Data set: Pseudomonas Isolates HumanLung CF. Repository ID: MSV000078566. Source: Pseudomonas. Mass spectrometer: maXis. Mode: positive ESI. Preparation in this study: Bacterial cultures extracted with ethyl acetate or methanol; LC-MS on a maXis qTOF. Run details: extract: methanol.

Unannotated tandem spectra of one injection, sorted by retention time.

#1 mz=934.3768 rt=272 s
260.1611; 15
276.9422; 17
298.2171; 14
333.9917; 28
459.1063; 19
493.1105; 17
536.0882; 67
537.0912; 25
538.0903; 15
562.1583; 22
637.1362; 100
638.1340; 25
639.1332; 28
675.1857; 35

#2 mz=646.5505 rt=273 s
75.0583; 11
227.1625; 10
261.1146; 11
301.9389; 10
317.2148; 10
320.1978; 33
321.2068; 10
323.1495; 10
349.3197; 100
350.3195; 37
351.3221; 15
422.7372; 10
446.8723; 12
596.9117; 10

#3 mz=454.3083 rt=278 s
129.9570; 5
145.1204; 5
157.0815; 5
166.1315; 6
215.2180; 7
216.0562; 7
219.0705; 5
264.3009; 6
296.3438; 7
313.2730; 100
314.2752; 24
315.2761; 6
319.9886; 6
369.2281; 6

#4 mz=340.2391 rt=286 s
142.1044; 55
146.0592; 63
159.0613; 51
174.0532; 48
175.0585; 48
186.0506; 91
200.0698; 91
258.0984; 54
282.1479; 83
303.0882; 48
322.3473; 89
323.3494; 100
324.1593; 66
324.3528; 57

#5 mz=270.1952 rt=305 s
49.9681; 28
79.9428; 41
105.9854; 28
111.0443; 29
146.0638; 35
159.0695; 39
161.0799; 34
172.0789; 100
174.1107; 36
186.0555; 33
187.0927; 38
248.1230; 41
252.8635; 28
255.3024; 28

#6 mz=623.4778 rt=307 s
151.9509; 8
168.9929; 7
184.0734; 7
281.2483; 8
296.3377; 8
297.3380; 13
310.2049; 7
311.2180; 9
312.2323; 100
313.2334; 23
313.3587; 16
314.2288; 7
523.1204; 9
573.6740; 9

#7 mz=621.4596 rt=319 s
66.9488; 7
167.7999; 6
199.0172; 5
285.1790; 6
309.1588; 5
320.1965; 30
321.2005; 11
322.2142; 100
323.2175; 24
324.2256; 6
338.2032; 5
338.2507; 5
434.9493; 5
559.2688; 5

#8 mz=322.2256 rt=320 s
110.9333; 26
199.0987; 35
224.2155; 30
233.0479; 24
239.8672; 24
294.9958; 26
302.2088; 26
319.7502; 22
320.1936; 100

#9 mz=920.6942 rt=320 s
320.1950; 5
322.2133; 100
323.2175; 22
621.4382; 29
622.4410; 15
789.9885; 4

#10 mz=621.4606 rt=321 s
107.0739; 6
257.9609; 6
269.9853; 8
278.9142; 6
310.9915; 9
315.0007; 6
320.1922; 10
321.2079; 7
322.2138; 100
323.2166; 16
324.2264; 6
329.8402; 6
561.3085; 7
574.3559; 6

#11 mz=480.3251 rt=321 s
135.1173; 15
155.0123; 11
217.9736; 6
237.1848; 7
249.8514; 8
265.2548; 8
308.2924; 18
309.3061; 7
339.2866; 100
340.2933; 32
397.1802; 6
419.2565; 11
462.2975; 25
463.3092; 15

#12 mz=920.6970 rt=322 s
313.1848; 6
320.1945; 15
322.2132; 100
323.2132; 15
324.2238; 6
621.4404; 33
622.4459; 14
623.4529; 7
677.9829; 7
755.9593; 7
822.8581; 6
839.3715; 6
845.8689; 6
894.1033; 6

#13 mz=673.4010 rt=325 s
120.9880; 35
217.1401; 36
270.7868; 34
315.1079; 100
333.1065; 36
333.1338; 36
359.2549; 43
381.2610; 58
469.7397; 41
503.2447; 52
515.8693; 37
527.3063; 64
578.3394; 39
630.2399; 35

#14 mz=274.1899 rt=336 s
120.0488; 15
147.0694; 17
158.8931; 17
160.1298; 14
172.0772; 27
175.0616; 100
176.0695; 22
186.0530; 14
187.0558; 21
188.0697; 35
213.0839; 17
271.1110; 16
272.1642; 42
272.2028; 93

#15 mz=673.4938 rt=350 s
132.9912; 6
234.9076; 8
326.2548; 6
346.2159; 19
347.2153; 8
348.2292; 100
349.2305; 52
350.2326; 11
351.2246; 7
419.1947; 7
458.3184; 7
608.0375; 6
671.3636; 6
671.4667; 8

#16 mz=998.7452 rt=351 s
162.1324; 5
322.3173; 4
331.1534; 5
346.2141; 9
348.2298; 100
349.2339; 35
350.2426; 7
671.4550; 5
672.4525; 6
673.4662; 39
674.4714; 19
755.9379; 4
819.8251; 4
906.4852; 4

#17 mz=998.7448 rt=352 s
271.1080; 9
336.0046; 9
346.2195; 15
348.2307; 100
349.2314; 28
350.2331; 12
539.0031; 9
660.2182; 14
671.4496; 12
672.9317; 9
673.4754; 51
674.4729; 18
675.4749; 8
958.7033; 8

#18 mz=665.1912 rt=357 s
113.9651; 32
175.0625; 42
226.9559; 46
276.9301; 100
288.1938; 97
289.0102; 43
289.1992; 48
294.9453; 31
333.9869; 29
521.1420; 35
564.1215; 80
565.1168; 46
566.1211; 44
663.1665; 43

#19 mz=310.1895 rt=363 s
132.0430; 52
147.0661; 31
155.9153; 35
158.0692; 31
172.0710; 41
172.1006; 37
173.0803; 45
177.0399; 31
186.0869; 55
198.0901; 100
199.0652; 31
212.0774; 33
296.3268; 48
308.1671; 34

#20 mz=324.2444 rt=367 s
159.0684; 28
160.0760; 20
172.0749; 47
173.0802; 16
183.0650; 30
184.0759; 53
185.0834; 50
186.0882; 25
198.0909; 100
199.0962; 36
200.1039; 12
212.1072; 14
224.1064; 19
322.2116; 16

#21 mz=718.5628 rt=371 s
111.0758; 7
131.0684; 7
237.2183; 7
282.3035; 8
353.4013; 8
481.3585; 7
574.7608; 8
575.4995; 9
577.5187; 100
578.5211; 55
579.5225; 13
580.5284; 8
616.7663; 7
716.5200; 8

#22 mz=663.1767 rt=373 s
186.0491; 25
214.0851; 26
271.8387; 22
276.9302; 64
286.1797; 100
287.1801; 35
289.0086; 28
294.9437; 76
301.0093; 19
315.0075; 20
320.9962; 24
333.9849; 50
485.1138; 22
562.1057; 87

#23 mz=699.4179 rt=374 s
159.0663; 23
187.0547; 16
211.1281; 44
315.1055; 100
316.1075; 36
407.2753; 98
408.2777; 53
409.2803; 21
503.2492; 29
504.2405; 19
553.3292; 42
553.3785; 16
554.3276; 36
561.4940; 17

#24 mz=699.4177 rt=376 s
101.0566; 7
179.0656; 6
211.1295; 37
315.1056; 56
316.1091; 13
333.1154; 22
357.1877; 21
358.1828; 7
407.2732; 100
408.2805; 26
503.2450; 13
504.2491; 12
553.3318; 31
554.3339; 6

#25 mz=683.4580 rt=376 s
161.0145; 92
336.1394; 87
350.8889; 73
385.2917; 71
403.3661; 96
427.1838; 85
441.3718; 96
464.8583; 75
487.3490; 87
547.9780; 92
553.3612; 100
572.1123; 81
617.8939; 79
662.4487; 83

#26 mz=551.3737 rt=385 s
111.0392; 18
169.0836; 17
215.0926; 17
220.7466; 19
233.1077; 26
359.1589; 16
373.1496; 23
379.1665; 76
380.1729; 37
423.8596; 16
426.2018; 17
531.3743; 18
540.8286; 18
549.2991; 100

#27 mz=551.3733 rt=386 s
104.9965; 19
174.0558; 20
186.0927; 19
199.1044; 18
233.1136; 18
271.1602; 19
333.2093; 18
379.1721; 86
465.5620; 18
483.2552; 18
504.0977; 20
507.1399; 19
508.9976; 17
549.2995; 100

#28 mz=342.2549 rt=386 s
146.0592; 35
153.1310; 21
160.0700; 33
171.0632; 25
171.1361; 30
177.8323; 20
183.0823; 27
184.0731; 33
198.0887; 100
199.1016; 23
256.1331; 20
296.2070; 34
327.2020; 21
340.2268; 26

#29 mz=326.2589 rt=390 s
105.0332; 13
159.0661; 30
160.0729; 19
165.9932; 18
172.0759; 28
173.0804; 17
176.0723; 13
184.0762; 74
185.0822; 100
186.0874; 38
198.0924; 20
246.7383; 16
264.9646; 21
285.2787; 17

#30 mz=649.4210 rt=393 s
112.8993; 6
120.0031; 7
189.1205; 8
217.0377; 9
335.6911; 6
336.1952; 100
337.1952; 36
339.2510; 6
354.2060; 7
359.9437; 7
387.0436; 7
512.9141; 7
585.1254; 7
646.2040; 6
